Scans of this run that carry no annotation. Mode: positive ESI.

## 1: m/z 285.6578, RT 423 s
(104.1073,492)
(112.9908,216)
(125.0018,114)
(131.0031,196)
(136.9304,217)
(148.0394,92)
(149.0116,299)
(154.9413,313)
(162.9482,113)
(172.9525,205)
(180.9561,97)
(184.0733,1000)
(190.9622,206)
(198.9683,323)
(210.9700,174)
(216.9791,427)
(228.9778,242)
(258.0420,103)

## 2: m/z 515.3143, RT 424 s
(86.0967,43)
(104.1071,397)
(105.1102,24)
(146.9814,161)
(184.0737,59)
(216.9787,27)
(240.0992,22)
(313.2743,229)
(314.2778,28)
(449.2004,22)
(459.2490,1000)
(460.2538,121)
(478.2654,22)
(478.3294,109)
(479.3359,31)
(485.7748,42)
(486.2774,27)
(515.3138,68)

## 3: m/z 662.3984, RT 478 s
(622.0323,57)
(662.4004,1000)

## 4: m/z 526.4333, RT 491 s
(89.0609,1000)
(133.0872,990)
(177.1143,518)
(184.0730,498)
(327.2035,703)
(337.2089,252)

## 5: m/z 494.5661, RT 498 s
(184.0736,143)
(492.2975,52)
(494.5685,1000)

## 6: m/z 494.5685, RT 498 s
(184.0720,144)
(491.3004,44)
(494.5673,1000)

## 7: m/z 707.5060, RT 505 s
(184.0741,305)
(185.0773,49)
(337.2427,43)
(704.4792,72)
(705.4922,501)
(707.5118,1000)

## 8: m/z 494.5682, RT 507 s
(104.1069,43)
(184.0738,126)
(307.1104,40)
(363.1841,47)
(364.1711,39)
(441.2217,39)
(494.5662,1000)

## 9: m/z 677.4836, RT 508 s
(134.0922,27)
(184.0742,78)
(677.4828,1000)

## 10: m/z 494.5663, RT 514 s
(89.0593,49)
(133.0856,26)
(184.0742,111)
(283.1732,28)
(494.5672,1000)

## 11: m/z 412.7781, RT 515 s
(86.0984,131)
(125.0003,137)
(163.0172,153)
(181.0247,111)
(184.0779,78)
(319.1951,187)
(337.2060,1000)
(338.2103,216)
(341.2349,74)
(355.2152,212)
(356.2209,74)
(359.2514,120)

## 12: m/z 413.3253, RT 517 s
(86.0954,43)
(319.1964,68)
(337.2051,400)
(338.2081,114)
(339.2217,40)
(341.2419,37)
(355.2189,57)
(413.3263,1000)

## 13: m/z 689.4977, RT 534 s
(184.0733,115)
(335.2148,38)
(337.2361,147)
(338.2401,44)
(375.2511,27)
(393.2658,73)
(549.4894,31)
(686.4657,25)
(687.4193,30)
(687.4811,197)
(689.4968,1000)

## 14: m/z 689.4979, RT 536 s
(184.0743,36)
(335.2180,17)
(337.2315,31)
(375.2531,12)
(393.2533,13)
(549.4897,13)
(686.4634,13)
(687.4816,267)
(689.4979,1000)

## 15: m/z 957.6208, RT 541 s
(184.0741,45)
(243.2119,48)
(259.2054,44)
(261.2218,279)
(262.2240,56)
(263.2359,67)
(333.2387,48)
(335.2595,777)
(336.2635,211)
(337.2746,1000)
(338.2777,217)
(339.2885,87)
(353.2695,58)
(597.4908,268)
(598.4890,99)
(615.4998,849)
(616.5030,399)
(617.5085,76)

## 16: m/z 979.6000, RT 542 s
(184.0720,28)
(337.2750,53)
(338.2826,18)
(339.2848,29)
(340.2984,26)
(353.2701,27)
(355.2830,38)
(616.5067,17)
(617.5216,20)
(618.5135,25)
(635.5194,25)
(636.5278,18)
(683.3669,20)
(699.3579,27)
(808.5854,34)
(809.5872,22)
(975.5748,19)
(979.6001,1000)

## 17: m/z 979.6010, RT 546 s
(146.9839,6)
(184.0730,12)
(261.2219,9)
(309.2976,7)
(335.2595,10)
(337.2709,14)
(338.2786,7)
(339.2903,7)
(575.4982,7)
(616.4987,14)
(617.5089,10)
(683.3705,26)
(699.3616,11)
(700.3583,7)
(808.5777,12)
(809.5912,9)
(977.5978,9)
(979.6003,1000)

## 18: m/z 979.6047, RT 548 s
(184.0746,15)
(261.2173,10)
(308.3002,7)
(336.2640,6)
(337.2797,11)
(339.2867,12)
(353.2693,11)
(578.5170,6)
(615.5019,7)
(616.5065,11)
(617.5079,7)
(683.3659,25)
(684.3685,7)
(699.3450,13)
(700.3621,6)
(808.5867,11)
(809.5954,7)
(979.6006,1000)

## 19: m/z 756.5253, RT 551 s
(124.9994,10)
(184.0741,1000)
(185.0773,32)
(261.2260,10)
(317.2466,12)
(597.4872,113)
(598.4943,51)
(599.5018,10)

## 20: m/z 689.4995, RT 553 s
(184.0718,61)
(337.2336,27)
(339.2543,23)
(353.2321,29)
(409.2559,37)
(549.4926,32)
(686.4628,36)
(687.4864,73)
(689.4958,1000)

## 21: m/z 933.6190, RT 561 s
(184.0722,32)
(239.2374,65)
(243.2107,80)
(261.2214,399)
(262.2259,107)
(313.2753,1000)
(314.2800,191)
(315.2793,38)
(317.2461,35)
(335.2592,778)
(336.2626,193)
(337.2687,60)
(353.2686,43)
(573.4917,275)
(574.4918,110)
(591.4986,247)
(592.5035,111)
(593.5028,28)

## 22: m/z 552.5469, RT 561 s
(170.1540,653)
(171.1569,81)
(184.1714,48)
(241.2358,43)
(366.3721,79)
(367.3773,31)
(550.6284,186)
(552.5495,1000)

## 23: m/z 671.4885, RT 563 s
(283.2599,14)
(301.2154,18)
(319.2217,16)
(320.2300,15)
(375.2554,33)
(573.4899,13)
(575.5105,18)
(669.4443,69)
(669.9466,28)
(671.4881,1000)

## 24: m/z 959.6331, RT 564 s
(243.2100,64)
(261.2220,349)
(262.2244,77)
(265.2523,66)
(277.2168,100)
(335.2590,818)
(336.2605,195)
(337.2730,104)
(339.2903,1000)
(340.2928,236)
(599.5033,266)
(600.5046,140)
(617.5166,469)
(618.5182,161)
(619.5192,67)
(955.5984,84)
(956.6052,118)
(957.6039,67)

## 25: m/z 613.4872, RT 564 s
(123.1170,156)
(203.1843,94)
(337.2395,592)
(338.2420,166)
(515.3797,86)
(613.4848,1000)

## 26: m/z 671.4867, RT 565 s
(575.4872,38)
(668.4415,41)
(669.4504,170)
(669.9557,159)
(671.4879,1000)

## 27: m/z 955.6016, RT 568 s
(184.0737,177)
(277.2159,18)
(335.2609,26)
(339.2906,63)
(351.2541,22)
(603.5457,18)
(615.4972,19)
(699.3609,21)
(786.6133,52)
(787.6067,41)
(808.5874,22)
(809.5850,23)
(908.5185,28)
(955.6015,1000)

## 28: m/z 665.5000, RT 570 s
(264.2677,69)
(311.2949,34)
(313.2801,51)
(317.2148,75)
(353.2310,49)
(409.2538,58)
(662.4635,30)
(663.4849,55)
(665.4990,1000)

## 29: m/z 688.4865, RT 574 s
(117.0906,610)
(157.1056,434)
(175.1349,941)
(186.1224,376)
(313.1966,541)
(339.2926,702)
(353.2363,576)
(389.2516,834)
(409.2580,488)
(447.2931,873)
(448.2979,434)
(505.3366,473)
(563.3766,478)
(597.3640,483)
(679.4573,805)
(680.4698,610)
(685.4690,1000)

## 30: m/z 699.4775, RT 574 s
(184.0742,312)
(308.2965,45)
(311.2941,36)
(506.3531,34)
(601.5227,43)
(603.5485,47)
(604.5382,38)
(699.4786,1000)

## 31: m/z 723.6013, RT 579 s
(184.0695,34)
(308.2974,30)
(720.4717,39)
(721.4880,33)
(721.5434,25)
(723.6029,1000)

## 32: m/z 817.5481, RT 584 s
(86.0991,16)
(125.0027,18)
(184.0743,1000)
(185.0766,60)
(502.3328,22)
(521.3123,42)
(522.3129,15)
(537.3040,51)
(563.3602,14)
(603.5380,16)
(639.5050,17)
(729.4848,20)
(782.5699,29)
(783.5699,20)
(798.5436,13)
(813.6259,15)
(814.6338,15)
(817.5467,963)

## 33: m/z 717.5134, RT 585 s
(117.0903,59)
(123.1178,50)
(175.1338,48)
(184.0751,99)
(186.1248,47)
(239.2375,42)
(263.2393,56)
(306.2773,120)
(308.2976,153)
(447.2976,52)
(505.3340,65)
(575.4272,56)
(575.5051,1000)
(576.5086,326)
(577.5146,135)
(578.5219,40)
(621.4205,44)
(679.4584,41)

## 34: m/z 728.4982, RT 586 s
(85.1034,21)
(184.0743,139)
(277.2175,21)
(589.4816,60)
(589.5540,55)
(728.4994,1000)

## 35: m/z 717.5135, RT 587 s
(117.0926,52)
(175.1348,89)
(184.0743,184)
(239.2400,50)
(263.2394,40)
(282.2802,51)
(306.2773,89)
(308.2932,68)
(337.2762,42)
(389.2527,40)
(447.2964,66)
(505.3326,60)
(563.3918,35)
(575.5054,1000)
(576.5096,334)
(577.5176,87)
(622.4221,35)
(679.4613,41)

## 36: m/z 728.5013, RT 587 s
(184.0751,152)
(277.2173,33)
(308.2881,37)
(337.1035,73)
(337.2820,25)
(589.4858,104)
(589.5574,58)
(590.4930,44)
(590.5496,28)
(726.5200,25)
(728.4984,1000)

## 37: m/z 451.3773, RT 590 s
(451.3756,1000)

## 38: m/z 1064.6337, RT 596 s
(152.0711,32)
(220.0370,95)
(250.0490,31)
(263.2366,28)
(350.1453,25)
(430.1099,22)
(448.1211,23)
(466.1337,48)
(599.5046,1000)
(600.5086,396)
(601.5104,86)
(818.5356,149)
(819.5391,75)
(848.5467,25)
(866.5557,25)
(1028.6136,24)
(1046.6187,29)
(1064.6342,57)

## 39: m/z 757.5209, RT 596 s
(124.9993,13)
(184.0736,1000)
(185.0759,44)
(755.4536,11)
(757.5206,119)

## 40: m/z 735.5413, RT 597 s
(108.0852,135)
(115.0743,57)
(117.0908,89)
(137.1094,64)
(175.1331,151)
(184.0734,1000)
(185.0755,63)
(233.1742,68)
(304.2648,96)
(306.2815,114)
(575.5099,50)
(735.5403,42)

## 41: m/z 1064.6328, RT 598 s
(152.0704,35)
(220.0381,110)
(250.0486,28)
(263.2365,29)
(286.0682,22)
(350.1472,20)
(448.1215,37)
(466.1344,62)
(599.5048,1000)
(600.5090,453)
(601.5135,83)
(818.5355,151)
(819.5383,69)
(820.5420,22)
(866.5514,23)
(1028.6058,30)
(1046.6261,24)
(1064.6361,48)

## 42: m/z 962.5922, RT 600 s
(137.1338,42)
(149.1334,45)
(163.1482,37)
(173.1331,37)
(187.1499,37)
(233.2286,38)
(243.2120,171)
(261.2219,876)
(262.2262,230)
(263.2325,58)
(335.2593,141)
(336.2632,44)
(353.2691,578)
(354.2737,131)
(617.5170,90)
(681.3438,55)
(683.3627,47)
(962.5922,1000)

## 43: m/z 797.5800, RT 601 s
(184.0738,1000)
(185.0756,54)
(243.2091,26)
(261.2240,119)
(262.2205,20)
(265.2534,28)
(317.2454,19)
(335.2591,161)
(339.2898,182)
(340.2934,52)
(599.5037,52)
(600.5088,21)
(617.5138,48)
(618.5152,19)
(736.5370,26)
(793.5462,76)
(794.5494,165)
(795.5452,47)

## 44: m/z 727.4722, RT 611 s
(184.0731,42)
(589.5533,25)
(704.4694,38)
(704.9689,32)
(727.4737,1000)

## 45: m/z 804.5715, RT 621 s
(117.0925,147)
(146.9817,144)
(175.1313,139)
(184.0736,1000)
(186.1248,98)
(233.1787,89)
(313.1979,68)
(389.2550,175)
(447.2968,225)
(505.3369,161)
(563.3752,202)
(621.4176,137)
(625.5180,114)
(679.4673,194)
(737.5078,87)
(749.5100,128)
(795.5491,81)
(801.5432,81)

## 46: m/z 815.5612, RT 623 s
(117.0932,14)
(125.0009,14)
(157.1041,18)
(184.0737,460)
(185.0764,38)
(280.2662,9)
(505.3347,17)
(563.3755,10)
(603.5358,10)
(632.5723,9)
(647.4819,14)
(737.5082,10)
(812.6163,58)
(813.5153,33)
(813.6157,32)
(813.6670,13)
(815.5618,1000)

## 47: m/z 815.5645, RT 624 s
(175.1349,14)
(184.0737,725)
(185.0771,34)
(264.2677,15)
(505.3272,17)
(563.3756,24)
(621.4227,31)
(632.5618,22)
(649.5092,27)
(650.4940,22)
(780.5737,15)
(812.6227,49)
(813.5344,22)
(813.6113,26)
(815.5616,1000)

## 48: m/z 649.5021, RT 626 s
(243.2175,55)
(261.2241,116)
(337.2390,72)
(337.2708,124)
(339.2940,128)
(393.2616,59)
(597.4918,98)
(646.4790,90)
(647.4298,90)
(647.4850,518)
(649.5002,1000)

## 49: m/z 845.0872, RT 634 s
(117.0909,13)
(175.1355,15)
(184.0747,11)
(186.1236,12)
(215.1402,12)
(244.1699,11)
(447.2942,19)
(505.3338,14)
(563.3806,12)
(621.4238,13)
(679.4496,12)
(841.5778,9)
(841.6946,14)
(842.5757,12)
(843.5715,101)
(845.0839,1000)

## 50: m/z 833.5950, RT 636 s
(99.0816,80)
(117.0925,186)
(157.1032,72)
(157.1218,102)
(175.1314,108)
(184.0737,1000)
(186.1254,136)
(233.1751,140)
(389.2544,192)
(445.2801,70)
(447.2941,216)
(505.3319,108)
(506.3404,86)
(563.3785,180)
(621.4235,175)
(679.4654,172)
(737.5092,126)
(795.5482,83)

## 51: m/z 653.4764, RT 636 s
(317.2054,92)
(358.3087,59)
(373.2422,68)
(653.4741,1000)

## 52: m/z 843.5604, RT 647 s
(87.0410,12)
(157.1263,14)
(203.1286,13)
(258.1611,14)
(359.2072,13)
(417.2491,23)
(475.2890,16)
(476.2895,12)
(533.3326,39)
(591.3826,30)
(599.4973,12)
(649.4139,21)
(707.4615,24)
(820.5540,12)
(821.0484,21)
(841.5566,16)
(841.6827,15)
(843.5574,1000)

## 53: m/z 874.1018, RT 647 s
(115.0720,11)
(117.0882,13)
(157.1062,12)
(186.1220,19)
(389.2440,14)
(447.2966,21)
(505.3417,21)
(563.3693,15)
(575.5052,53)
(621.4153,30)
(679.4590,11)
(703.5887,23)
(737.5117,11)
(738.5121,12)
(795.5455,16)
(843.5645,11)
(872.5908,70)
(874.1057,1000)

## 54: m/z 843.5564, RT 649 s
(337.2749,107)
(338.2746,34)
(339.2782,16)
(417.2478,24)
(418.2481,14)
(475.2877,33)
(591.3689,23)
(599.5035,23)
(649.4128,20)
(707.4562,15)
(765.5039,29)
(820.5557,16)
(821.0439,15)
(823.5370,19)
(824.5458,16)
(841.0729,16)
(841.5876,17)
(843.5551,1000)

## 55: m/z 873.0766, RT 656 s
(87.0451,24)
(200.1216,17)
(229.1427,16)
(341.1921,16)
(417.2524,22)
(475.2928,20)
(533.3347,34)
(591.3690,28)
(593.3784,13)
(649.4188,24)
(703.5883,37)
(704.5790,22)
(707.4586,35)
(708.4551,15)
(765.4939,13)
(823.5400,19)
(850.0848,19)
(873.0778,1000)

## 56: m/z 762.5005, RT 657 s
(120.9658,71)
(146.0021,21)
(163.0398,34)
(163.9848,19)
(164.0078,192)
(184.0735,1000)
(185.0762,76)
(186.0794,24)
(439.2262,40)
(579.5624,17)
(599.5052,81)
(621.4839,151)
(622.4929,78)
(623.4946,22)
(719.4627,96)
(720.4681,47)
(760.5841,83)
(762.5067,147)

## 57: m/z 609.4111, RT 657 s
(151.1103,64)
(152.1120,40)
(249.0631,37)
(277.2172,78)
(310.3071,62)
(313.2754,109)
(314.2821,40)
(351.2471,40)
(563.5455,34)
(607.5347,46)
(609.4135,1000)

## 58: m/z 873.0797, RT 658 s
(87.0456,12)
(157.1210,12)
(417.2461,23)
(475.2842,22)
(476.2945,12)
(533.3285,28)
(575.5027,27)
(591.3749,27)
(649.4151,19)
(650.4161,17)
(703.5851,25)
(707.4573,16)
(765.5072,16)
(823.5374,13)
(850.0734,24)
(870.0927,20)
(870.6046,19)
(873.0797,1000)

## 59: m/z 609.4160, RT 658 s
(236.2379,60)
(277.2151,48)
(310.3125,42)
(313.2725,44)
(389.2510,42)
(447.2947,41)
(589.4879,34)
(607.5261,62)
(609.4092,1000)

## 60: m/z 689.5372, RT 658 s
(687.5167,179)
(689.5344,1000)

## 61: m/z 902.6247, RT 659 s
(157.1230,23)
(273.1949,13)
(299.0569,20)
(355.0747,26)
(429.0894,14)
(447.2905,13)
(505.3345,21)
(563.3760,22)
(601.5139,28)
(621.4149,15)
(679.4557,20)
(737.5063,14)
(853.5742,13)
(900.6259,13)
(902.6245,1000)

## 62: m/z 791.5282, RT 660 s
(184.0740,143)
(185.0748,30)
(313.2739,11)
(337.2774,8)
(483.2979,8)
(495.4491,16)
(511.2850,68)
(512.2907,10)
(535.2903,96)
(536.2941,33)
(615.4960,32)
(616.5029,15)
(788.6084,17)
(789.5402,25)
(791.5302,1000)

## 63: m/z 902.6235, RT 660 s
(157.1043,16)
(175.1349,21)
(186.1255,23)
(225.0418,14)
(239.0970,15)
(299.0612,20)
(355.0723,16)
(359.0276,13)
(389.2585,17)
(429.0920,16)
(563.3781,26)
(601.5223,16)
(621.4196,20)
(679.4620,18)
(737.5045,24)
(795.5558,16)
(853.5867,14)
(902.6233,1000)

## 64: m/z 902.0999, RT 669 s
(87.0443,15)
(117.0927,16)
(200.1204,14)
(203.1262,13)
(355.0707,14)
(359.2067,18)
(417.2448,44)
(475.2856,23)
(533.3263,18)
(591.3785,37)
(649.4137,22)
(650.4114,18)
(707.4658,21)
(765.5046,34)
(766.5143,14)
(823.5366,15)
(899.6377,18)
(902.0994,1000)

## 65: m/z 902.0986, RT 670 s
(87.0453,30)
(229.1425,28)
(287.1852,15)
(417.2456,27)
(475.2907,42)
(533.3365,31)
(534.3291,16)
(591.3767,24)
(592.3796,19)
(601.5298,16)
(649.4184,30)
(707.4422,18)
(765.5002,18)
(823.5457,14)
(878.5939,21)
(899.6250,22)
(900.1238,18)
(902.0994,1000)

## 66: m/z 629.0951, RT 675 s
(375.2507,53)
(380.2441,17)
(380.7473,17)
(447.2996,30)
(563.3790,22)
(564.3910,18)
(586.4387,19)
(621.4243,27)
(626.3076,17)
(629.0944,1000)

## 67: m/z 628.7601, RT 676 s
(438.2870,18)
(530.3975,21)
(531.3766,18)
(625.3002,21)
(626.3176,19)
(628.7586,1000)

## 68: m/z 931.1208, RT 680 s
(87.0443,15)
(115.0773,14)
(200.1239,11)
(417.2424,15)
(475.2888,17)
(476.3005,11)
(533.3331,16)
(577.5251,11)
(591.3692,28)
(649.4152,21)
(707.4491,18)
(708.4504,11)
(765.5014,23)
(882.5920,12)
(928.6334,18)
(931.1212,1000)

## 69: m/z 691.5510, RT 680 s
(409.2901,48)
(689.4382,73)
(691.5484,1000)

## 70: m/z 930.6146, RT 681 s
(87.0447,26)
(157.1272,11)
(175.1330,21)
(258.1654,13)
(475.2921,28)
(533.3244,22)
(577.5270,18)
(591.3768,26)
(601.5185,12)
(649.4010,11)
(707.4539,20)
(823.5423,16)
(928.1359,22)
(928.6411,16)
(930.6178,1000)

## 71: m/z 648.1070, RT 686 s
(175.1333,22)
(389.2504,19)
(438.7927,20)
(447.2914,25)
(496.3339,19)
(626.8506,17)
(648.1066,1000)

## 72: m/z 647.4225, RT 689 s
(117.0921,43)
(409.2631,44)
(417.2441,63)
(423.2713,48)
(447.2879,86)
(475.2962,47)
(632.0881,69)
(632.4306,64)
(632.7512,60)
(647.4260,1000)

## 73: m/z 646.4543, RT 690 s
(359.2038,494)
(389.2560,444)
(409.2712,450)
(438.2960,556)
(447.2910,533)
(467.3025,422)
(496.3338,572)
(505.3361,544)
(563.3702,578)
(621.4238,583)
(632.0786,722)
(632.4272,461)
(632.7668,1000)

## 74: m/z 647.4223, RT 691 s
(380.7480,66)
(409.2524,46)
(447.2969,53)
(496.3162,48)
(496.8294,45)
(563.3621,47)
(621.4276,54)
(632.0885,81)
(632.4227,103)
(632.7563,122)
(647.4226,1000)

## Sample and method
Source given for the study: food metagenome
Mass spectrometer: maXis
Extract: ethanol
Material: food and beverage
Method: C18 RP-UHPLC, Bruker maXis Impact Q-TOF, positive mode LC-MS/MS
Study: Global Foodomics dataset 3500
Tags: food
